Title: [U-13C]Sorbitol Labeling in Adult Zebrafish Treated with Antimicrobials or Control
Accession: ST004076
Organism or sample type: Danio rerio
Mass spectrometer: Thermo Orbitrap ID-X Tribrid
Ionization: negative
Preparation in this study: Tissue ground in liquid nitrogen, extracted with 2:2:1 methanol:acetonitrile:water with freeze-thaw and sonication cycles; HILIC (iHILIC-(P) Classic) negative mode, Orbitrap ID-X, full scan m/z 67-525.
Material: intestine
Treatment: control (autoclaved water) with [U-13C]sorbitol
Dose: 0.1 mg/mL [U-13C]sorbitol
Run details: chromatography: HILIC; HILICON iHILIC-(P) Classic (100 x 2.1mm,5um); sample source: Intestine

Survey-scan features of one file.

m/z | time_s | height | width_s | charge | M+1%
116.973 | 825 | 6.5e3 | 3 | - | -
498.871 | 825 | 5.4e3 | 12 | - | -
141.023 | 826 | 2.7e4 | 13 | - | -
212.914 | 826 | 1.6e4 | 6 | - | -
196.946 | 826 | 9.2e3 | 10 | - | -
246.983 | 826 | 8.2e3 | 12 | - | -
120.039 | 827 | 5.7e3 | 5 | - | -
159.114 | 827 | 4.5e3 | 9 | - | -
141.050 | 827 | 4.3e3 | 8 | - | -
78.959 | 828 | 2.6e4 | 2 | - | -
305.069 | 828 | 1.8e4 | 8 | 2 | 23
140.964 | 828 | 6.2e3 | 4 | - | -
141.071 | 828 | 5.9e3 | 3 | - | -
96.961 | 828 | 3.9e3 | 6 | - | -
611.146 | 830 | 1.1e4 | 8 | - | -
89.025 | 831 | 3.9e4 | 2 | - | -
78.959 | 835 | 1.0e4 | 2 | - | -
73.030 | 835 | 4.4e3 | 8 | - | -
78.959 | 836 | 5.5e4 | 4 | - | -
125.900 | 836 | 1.7e4 | 5 | - | -
156.951 | 836 | 4.1e3 | 2 | - | -
156.942 | 836 | 3.7e3 | 2 | - | -
223.022 | 837 | 7.2e3 | 4 | - | -
117.020 | 837 | 4.0e3 | 5 | - | -
395.088 | 837 | 4.0e3 | 14 | - | -
103.041 | 837 | 5.5e3 | 4 | - | -
78.959 | 838 | 7.0e4 | 4 | - | -
112.052 | 838 | 5.2e3 | 10 | - | -
154.966 | 839 | 3.8e3 | 5 | - | -
89.025 | 839 | 8.0e4 | 4 | - | -
174.969 | 839 | 4.5e3 | 7 | - | -
166.975 | 840 | 1.2e4 | 7 | - | -
141.014 | 840 | 8.1e3 | 8 | - | -
256.949 | 840 | 6.5e3 | 23 | - | -
174.945 | 840 | 4.1e3 | 11 | - | -
174.999 | 840 | 3.4e3 | 15 | - | -
351.924 | 840 | 3.4e3 | 32 | - | -
120.038 | 840 | 6.0e3 | 6 | - | -
88.041 | 841 | 3.6e3 | 5 | - | -
78.959 | 842 | 6.7e4 | 5 | - | -
156.950 | 842 | 5.7e3 | 23 | - | -
283.266 | 842 | 3.6e3 | 8 | - | -
132.868 | 843 | 4.1e3 | 17 | - | -
116.935 | 844 | 3.5e3 | 6 | - | -
78.959 | 845 | 6.4e4 | 8 | - | -
141.014 | 845 | 5.8e3 | 5 | - | -
88.988 | 845 | 4.1e3 | 6 | - | -
75.009 | 845 | 3.9e3 | 6 | - | -
202.079 | 846 | 2.4e4 | 3 | - | -
174.940 | 846 | 3.7e3 | 10 | - | -
201.027 | 847 | 5.1e3 | 19 | - | -
123.902 | 847 | 8.5e4 | 15 | - | -
125.900 | 847 | 3.3e4 | 12 | - | -
174.973 | 848 | 3.6e3 | 5 | - | -
255.235 | 849 | 7.2e3 | 10 | - | -
88.040 | 849 | 6.5e3 | 21 | - | -
114.936 | 849 | 2.1e4 | 14 | - | -
78.959 | 850 | 5.4e4 | 4 | - | -
101.025 | 852 | 4.7e3 | 10 | - | -
112.988 | 852 | 6.4e3 | 7 | - | -
116.935 | 852 | 5.2e3 | 4 | - | -
89.025 | 853 | 9.4e4 | 2 | - | -
174.952 | 853 | 3.6e4 | 13 | - | -
141.013 | 853 | 6.2e3 | 5 | - | -
112.052 | 853 | 4.3e3 | 5 | - | -
159.114 | 853 | 3.5e3 | 16 | - | -
78.959 | 855 | 5.9e4 | 19 | - | -
96.970 | 855 | 2.6e4 | 29 | - | -
94.981 | 855 | 3.7e4 | 18 | - | -
96.960 | 855 | 3.5e3 | 7 | - | -
162.982 | 856 | 2.6e4 | 33 | - | -
442.017 | 856 | 4.9e3 | 9 | 1 | 23
354.043 | 856 | 4.9e3 | 10 | - | -
174.952 | 857 | 2.9e4 | 8 | - | -
130.087 | 857 | 1.7e4 | 35 | - | -
142.020 | 858 | 2.3e4 | 3 | - | -
88.041 | 858 | 3.4e3 | 4 | - | -
156.950 | 859 | 4.8e3 | 6 | - | -
112.052 | 859 | 3.5e3 | 4 | - | -
275.017 | 859 | 7.5e3 | 10 | - | -
125.900 | 860 | 2.5e4 | 4 | - | -
68.996 | 860 | 2.5e4 | 10 | - | -
142.020 | 861 | 2.1e4 | 3 | - | -
256.949 | 861 | 4.2e3 | 11 | 1 | 30
273.001 | 861 | 4.8e3 | 10 | - | -
256.961 | 862 | 6.3e3 | 5 | - | -
116.935 | 862 | 5.7e3 | 9 | - | -
174.953 | 862 | 3.0e4 | 10 | - | -
273.004 | 862 | 4.1e3 | 5 | - | -
174.972 | 862 | 4.0e3 | 7 | - | -
174.953 | 863 | 3.1e4 | 8 | - | -
191.015 | 863 | 4.0e3 | 6 | - | -
89.025 | 864 | 1.0e5 | 4 | - | -
191.025 | 864 | 6.3e3 | 6 | - | -
121.031 | 865 | 4.0e3 | 21 | - | -
83.025 | 866 | 5.5e3 | 4 | - | -
111.009 | 867 | 4.2e4 | 7 | 1 | 2
89.025 | 867 | 1.1e5 | 6 | - | -
125.900 | 868 | 3.7e4 | 4 | - | -
118.993 | 869 | 7.2e3 | 5 | - | -
191.025 | 869 | 5.5e3 | 7 | - | -
89.025 | 870 | 1.1e5 | 2 | - | -
114.936 | 870 | 3.0e4 | 10 | - | -
111.009 | 870 | 2.6e4 | 4 | - | -
88.041 | 870 | 5.4e3 | 7 | - | -
191.025 | 870 | 5.3e3 | 6 | - | -
99.007 | 870 | 5.7e3 | 4 | - | -
174.969 | 871 | 3.5e3 | 6 | - | -
89.025 | 872 | 1.2e5 | 8 | - | -
272.926 | 872 | 3.5e3 | 12 | - | -
304.061 | 873 | 6.7e3 | 10 | - | -
174.966 | 873 | 4.4e3 | 5 | - | -
192.024 | 873 | 3.8e3 | 4 | - | -
78.959 | 875 | 5.4e4 | 8 | - | -
482.961 | 876 | 1.0e4 | 9 | 1 | 12
256.961 | 876 | 7.8e3 | 10 | - | -
156.950 | 877 | 4.5e3 | 114 | - | -
243.011 | 877 | 4.2e3 | 27 | - | -
78.959 | 878 | 5.3e4 | 7 | - | -
125.900 | 878 | 4.2e4 | 16 | - | -
174.965 | 878 | 6.9e3 | 13 | - | -
89.025 | 878 | 1.2e5 | 2 | - | -
278.943 | 878 | 4.2e3 | 4 | - | -
248.975 | 879 | 3.5e3 | 5 | - | -
386.033 | 880 | 8.1e3 | 10 | - | -
526.885 | 881 | 9.9e3 | 65 | - | -
118.993 | 882 | 7.7e3 | 44 | - | -
120.038 | 882 | 1.6e4 | 21 | - | -
78.958 | 882 | 5.5e3 | 5 | - | -
156.949 | 883 | 6.3e3 | 30 | - | -
89.025 | 884 | 1.2e5 | 8 | 1 | 1
201.027 | 884 | 5.1e3 | 26 | - | -
174.949 | 885 | 4.1e3 | 4 | - | -
121.031 | 887 | 3.6e3 | 5 | - | -
256.949 | 887 | 3.6e3 | 10 | - | -
371.538 | 887 | 6.0e3 | 6 | 2 | 25
155.002 | 888 | 8.5e4 | 55 | 1 | 1
89.025 | 888 | 1.2e5 | 4 | - | -
78.959 | 890 | 4.6e4 | 2 | - | -
89.025 | 890 | 1.1e5 | 4 | - | -
174.991 | 890 | 3.8e3 | 10 | - | -
121.031 | 891 | 4.2e3 | 16 | - | -
155.002 | 892 | 8.5e4 | 4 | - | -
174.952 | 892 | 2.2e4 | 8 | - | -
75.009 | 892 | 6.4e3 | 40 | - | -
78.959 | 893 | 4.6e4 | 21 | - | -
101.024 | 893 | 1.1e4 | 50 | - | -
89.025 | 894 | 1.2e5 | 6 | - | -
125.900 | 894 | 4.0e4 | 11 | - | -
78.959 | 894 | 3.6e4 | 2 | - | -
121.031 | 894 | 3.8e3 | 5 | - | -
202.026 | 894 | 3.4e3 | 7 | - | -
99.007 | 895 | 5.1e3 | 5 | - | -
142.020 | 895 | 1.9e4 | 19 | - | -
75.009 | 896 | 3.9e3 | 5 | - | -
147.029 | 896 | 3.4e3 | 7 | - | -
248.975 | 898 | 4.5e3 | 11 | - | -
88.041 | 898 | 4.3e3 | 5 | - | -
78.959 | 899 | 5.6e3 | 4 | - | -
256.961 | 903 | 5.3e3 | 12 | - | -
78.959 | 904 | 4.3e4 | 4 | - | -
89.025 | 905 | 1.2e5 | 3 | - | -
128.036 | 905 | 3.6e3 | 5 | - | -
156.991 | 907 | 2.2e4 | 37 | - | -
132.868 | 907 | 4.8e3 | 50 | - | -
121.031 | 907 | 4.3e3 | 7 | - | -
78.959 | 908 | 3.9e4 | 8 | - | -
256.949 | 908 | 3.6e3 | 7 | - | -
120.038 | 909 | 1.5e4 | 11 | 1 | 8
131.082 | 910 | 1.8e4 | 14 | - | -
182.989 | 910 | 8.9e4 | 18 | - | -
191.020 | 910 | 4.1e4 | 8 | 1 | 4
141.014 | 910 | 4.7e3 | 4 | - | -
96.970 | 911 | 2.6e4 | 13 | - | -
248.975 | 911 | 3.6e3 | 8 | - | -
94.981 | 912 | 3.9e4 | 5 | - | -
117.020 | 912 | 3.4e3 | 3 | - | -
118.993 | 913 | 6.0e3 | 7 | - | -
89.025 | 914 | 1.2e5 | 3 | - | -
96.970 | 914 | 2.7e4 | 79 | - | -
121.031 | 914 | 4.6e3 | 4 | - | -
125.900 | 915 | 4.1e4 | 18 | - | -
114.936 | 916 | 3.8e4 | 49 | - | -
78.959 | 916 | 3.5e4 | 2 | - | -
89.024 | 916 | 1.2e5 | 5 | - | -
338.989 | 917 | 9.9e3 | 9 | 1 | 8
94.981 | 919 | 4.0e4 | 4 | - | -
78.959 | 919 | 3.8e4 | 6 | - | -
99.007 | 921 | 6.4e3 | 2 | - | -
176.935 | 921 | 4.6e3 | 85 | - | -
174.952 | 922 | 1.8e4 | 2 | - | -
131.994 | 922 | 4.8e3 | 7 | - | -
125.900 | 922 | 3.8e4 | 6 | - | -
83.025 | 922 | 4.4e3 | 2 | - | -
182.989 | 923 | 8.8e4 | 11 | - | -
78.959 | 923 | 3.7e4 | 5 | - | -
120.038 | 923 | 1.5e4 | 7 | 1 | 8
89.024 | 924 | 1.3e5 | 6 | - | -
112.052 | 924 | 6.2e3 | 8 | - | -
87.009 | 924 | 3.4e3 | 5 | - | -
174.952 | 924 | 1.7e4 | 2 | - | -
119.037 | 925 | 1.3e4 | 16 | - | -
121.031 | 925 | 5.8e3 | 12 | - | -
248.975 | 927 | 3.4e3 | 10 | - | -
174.952 | 927 | 2.1e4 | 5 | - | -
78.959 | 928 | 4.0e4 | 4 | - | -
121.031 | 928 | 5.2e3 | 16 | - | -
125.900 | 929 | 4.3e4 | 5 | - | -
68.996 | 930 | 3.0e4 | 4 | - | -
120.038 | 930 | 1.3e4 | 7 | - | -
182.989 | 931 | 9.5e4 | 45 | - | -
141.020 | 931 | 1.0e4 | 16 | - | -
320.978 | 931 | 6.1e3 | 9 | - | -
78.959 | 932 | 3.6e4 | 9 | - | -
99.008 | 932 | 3.5e3 | 3 | - | -
147.030 | 933 | 3.8e3 | 28 | - | -
174.952 | 933 | 1.8e4 | 6 | - | -
162.982 | 934 | 3.1e4 | 68 | - | -
103.040 | 935 | 2.5e4 | 36 | - | -
89.025 | 936 | 1.3e5 | 3 | - | -
120.038 | 936 | 1.7e4 | 12 | - | -
119.037 | 937 | 1.2e4 | 25 | - | -
141.020 | 937 | 9.9e3 | 13 | - | -
73.029 | 937 | 2.6e4 | 89 | - | -
68.996 | 939 | 3.9e4 | 22 | - | -
88.041 | 939 | 3.6e3 | 2 | - | -
89.024 | 939 | 1.3e5 | 7 | - | -
125.900 | 940 | 3.8e4 | 2 | - | -
278.943 | 940 | 5.1e3 | 6 | - | -
256.902 | 940 | 5.3e3 | 49 | - | -
78.959 | 942 | 3.9e4 | 7 | - | -
174.965 | 942 | 4.5e3 | 11 | - | -
99.007 | 942 | 7.0e3 | 3 | - | -
174.952 | 943 | 1.7e4 | 10 | - | -
89.024 | 943 | 1.3e5 | 4 | - | -
125.900 | 943 | 4.2e4 | 10 | - | -
130.087 | 943 | 2.7e4 | 80 | - | -
112.052 | 943 | 7.1e3 | 3 | - | -
78.959 | 945 | 3.9e4 | 2 | - | -
121.031 | 945 | 5.4e3 | 9 | - | -
89.024 | 945 | 1.2e5 | 3 | - | -
248.974 | 945 | 4.8e3 | 11 | - | -
78.959 | 947 | 4.2e4 | 7 | - | -
89.025 | 948 | 1.3e5 | 3 | - | -
120.038 | 949 | 1.6e4 | 8 | - | -
121.031 | 949 | 6.7e3 | 8 | - | -
579.027 | 950 | 4.5e4 | 10 | - | -
113.024 | 950 | 9.0e3 | 10 | - | -
174.992 | 951 | 3.6e3 | 15 | - | -
289.009 | 951 | 9.9e3 | 10 | 2 | 27
175.024 | 951 | 3.7e3 | 10 | - | -
114.936 | 952 | 4.1e4 | 34 | - | -
402.995 | 952 | 9.6e3 | 10 | - | -
580.030 | 952 | 7.3e3 | 10 | 1 | 51
125.900 | 953 | 3.0e4 | 4 | - | -
123.902 | 953 | 1.0e5 | 30 | - | -
174.952 | 954 | 1.7e4 | 10 | - | -
141.020 | 954 | 1.2e4 | 37 | - | -
121.031 | 955 | 5.7e3 | 6 | - | -
174.961 | 956 | 4.1e4 | 100 | - | -
174.952 | 957 | 1.6e4 | 4 | - | -
99.007 | 957 | 9.4e3 | 4 | - | -
75.009 | 957 | 5.4e3 | 5 | - | -
113.000 | 957 | 3.6e3 | 3 | - | -
120.038 | 958 | 1.6e4 | 6 | - | -
78.959 | 959 | 3.4e4 | 7 | - | -
121.031 | 960 | 6.1e3 | 11 | - | -
125.900 | 960 | 3.6e4 | 3 | - | -
89.025 | 962 | 1.3e5 | 2 | - | -
89.024 | 963 | 1.3e5 | 5 | - | -
78.959 | 964 | 3.4e4 | 9 | - | -
121.032 | 964 | 3.6e3 | 4 | - | -
243.011 | 964 | 3.4e3 | 4 | - | -
174.952 | 965 | 1.5e4 | 7 | - | -
78.959 | 966 | 2.8e4 | 3 | - | -
89.024 | 968 | 1.3e5 | 3 | - | -
128.010 | 968 | 3.5e3 | 4 | - | -
78.959 | 969 | 3.0e4 | 6 | - | -
174.952 | 969 | 1.5e4 | 5 | - | -
112.937 | 970 | 3.3e4 | 7 | - | -
125.900 | 971 | 3.4e4 | 8 | - | -
338.989 | 971 | 5.1e3 | 8 | - | -
174.966 | 971 | 3.4e3 | 4 | - | -
89.025 | 974 | 1.3e5 | 4 | - | -
121.031 | 974 | 5.9e3 | 9 | - | -
94.981 | 974 | 4.5e4 | 4 | - | -
78.959 | 974 | 3.0e4 | 8 | - | -
141.020 | 975 | 8.7e3 | 31 | - | -
182.989 | 976 | 8.1e4 | 3 | - | -
130.087 | 976 | 2.5e4 | 37 | - | -
88.041 | 977 | 4.5e3 | 5 | - | -
89.024 | 980 | 1.3e5 | 7 | - | -
121.031 | 980 | 6.1e3 | 9 | - | -
78.959 | 982 | 3.4e4 | 5 | - | -
174.952 | 982 | 1.5e4 | 5 | - | -
89.024 | 983 | 1.3e5 | 7 | - | -
125.900 | 983 | 4.1e4 | 6 | - | -
141.020 | 983 | 7.5e3 | 15 | - | -
416.866 | 983 | 4.1e3 | 114 | - | -
120.038 | 985 | 1.8e4 | 7 | - | -
78.959 | 986 | 3.3e4 | 6 | - | -
123.902 | 988 | 9.8e4 | 10 | - | -
125.900 | 988 | 3.8e4 | 5 | - | -
201.027 | 988 | 3.9e3 | 8 | - | -
141.020 | 991 | 8.6e3 | 18 | - | -
120.038 | 992 | 1.9e4 | 6 | 1 | 4
125.900 | 994 | 4.0e4 | 7 | - | -
87.009 | 994 | 4.9e3 | 4 | - | -
182.989 | 996 | 7.9e4 | 35 | - | -
88.004 | 996 | 3.8e3 | 6 | - | -
89.024 | 996 | 1.3e5 | 10 | - | -
78.959 | 996 | 3.4e4 | 8 | - | -
270.007 | 996 | 5.7e3 | 14 | - | -
123.902 | 997 | 9.7e4 | 21 | - | -
147.030 | 998 | 4.1e3 | 8 | - | -
125.900 | 999 | 4.1e4 | 3 | - | -
99.007 | 999 | 6.9e3 | 2 | - | -
106.041 | 999 | 4.7e3 | 5 | - | -
141.020 | 999 | 8.2e3 | 21 | - | -
103.040 | 1000 | 2.7e4 | 4 | - | -
174.952 | 1000 | 1.4e4 | 6 | - | -
101.025 | 1000 | 3.9e3 | 7 | 1 | 14
121.031 | 1000 | 6.8e3 | 6 | - | -
174.965 | 1000 | 4.5e3 | 17 | - | -
125.900 | 1001 | 3.1e4 | 4 | - | -
68.996 | 1003 | 3.4e4 | 6 | - | -
112.999 | 1004 | 4.6e3 | 7 | - | -
78.959 | 1005 | 2.9e4 | 5 | - | -
141.020 | 1005 | 7.7e3 | 13 | - | -
121.031 | 1005 | 5.9e3 | 10 | - | -
89.025 | 1006 | 1.3e5 | 2 | - | -
99.007 | 1006 | 5.6e3 | 3 | - | -
78.959 | 1008 | 2.5e4 | 4 | - | -
570.848 | 1010 | 4.3e3 | 156 | - | -
141.019 | 1011 | 9.0e3 | 3 | - | -
147.030 | 1011 | 4.0e3 | 7 | - | -
78.959 | 1012 | 2.8e4 | 5 | - | -
99.007 | 1015 | 4.1e3 | 4 | - | -
94.981 | 1015 | 4.1e4 | 5 | - | -
174.952 | 1015 | 1.6e4 | 10 | - | -
121.031 | 1015 | 6.2e3 | 7 | - | -
125.900 | 1016 | 3.3e4 | 4 | - | -
201.026 | 1016 | 5.2e3 | 10 | - | -
68.996 | 1020 | 3.2e4 | 4 | - | -
106.041 | 1020 | 5.6e3 | 11 | - | -
75.009 | 1020 | 4.1e3 | 4 | - | -
78.959 | 1020 | 3.1e4 | 8 | - | -
142.020 | 1020 | 1.6e4 | 14 | - | -
123.902 | 1021 | 9.9e4 | 13 | - | -
162.982 | 1021 | 3.6e4 | 103 | - | -
115.040 | 1021 | 6.0e3 | 134 | - | -
125.900 | 1022 | 4.0e4 | 7 | 1 | 1
125.900 | 1025 | 4.0e4 | 3 | - | -
78.959 | 1025 | 3.1e4 | 4 | - | -
270.103 | 1025 | 4.0e3 | 4 | - | -
120.038 | 1028 | 1.8e4 | 2 | 1 | 6
89.025 | 1028 | 1.3e5 | 2 | - | -
89.024 | 1029 | 1.3e5 | 2 | - | -
125.900 | 1030 | 3.5e4 | 4 | - | -
78.959 | 1030 | 3.0e4 | 5 | - | -
151.043 | 1030 | 3.7e3 | 47 | - | -
141.020 | 1031 | 8.3e3 | 21 | - | -
78.959 | 1032 | 2.9e4 | 2 | - | -
243.011 | 1032 | 4.2e3 | 8 | - | -
89.024 | 1034 | 1.3e5 | 2 | - | -
68.996 | 1035 | 3.5e4 | 4 | - | -
141.020 | 1035 | 7.9e3 | 15 | - | -
78.959 | 1037 | 3.0e4 | 5 | - | -
120.038 | 1037 | 1.8e4 | 4 | - | -
142.020 | 1037 | 1.5e4 | 31 | - | -
174.952 | 1037 | 1.2e4 | 3 | - | -
248.974 | 1037 | 3.7e3 | 13 | - | -
125.900 | 1039 | 3.9e4 | 12 | - | -
78.959 | 1039 | 2.3e4 | 3 | - | -
120.038 | 1040 | 2.1e4 | 5 | - | -
147.030 | 1040 | 4.0e3 | 26 | - | -
234.923 | 1040 | 3.7e3 | 55 | - | -
121.031 | 1041 | 5.8e3 | 5 | - | -
78.959 | 1041 | 2.8e4 | 5 | - | -
89.024 | 1044 | 1.3e5 | 2 | - | -
174.952 | 1045 | 1.4e4 | 15 | - | -
94.981 | 1048 | 5.6e4 | 27 | - | -
141.020 | 1048 | 1.0e4 | 20 | - | -
89.025 | 1048 | 1.3e5 | 3 | - | -
78.959 | 1048 | 3.0e4 | 10 | - | -
125.900 | 1049 | 3.4e4 | 2 | - | -
117.020 | 1049 | 4.6e3 | 4 | - | -
147.030 | 1050 | 3.5e3 | 7 | - | -
116.072 | 1051 | 1.4e4 | 224 | - | -
125.900 | 1051 | 4.3e4 | 3 | - | -
114.936 | 1052 | 5.0e4 | 41 | - | -
196.976 | 1052 | 8.8e3 | 9 | - | -
121.031 | 1053 | 8.1e3 | 5 | - | -
75.009 | 1054 | 4.2e3 | 4 | - | -
121.031 | 1057 | 7.3e3 | 10 | - | -
120.038 | 1057 | 2.0e4 | 6 | - | -
96.970 | 1057 | 1.7e4 | 5 | - | -
162.982 | 1058 | 3.8e4 | 73 | - | -
174.952 | 1059 | 1.3e4 | 3 | - | -
98.024 | 1059 | 3.9e3 | 4 | - | -
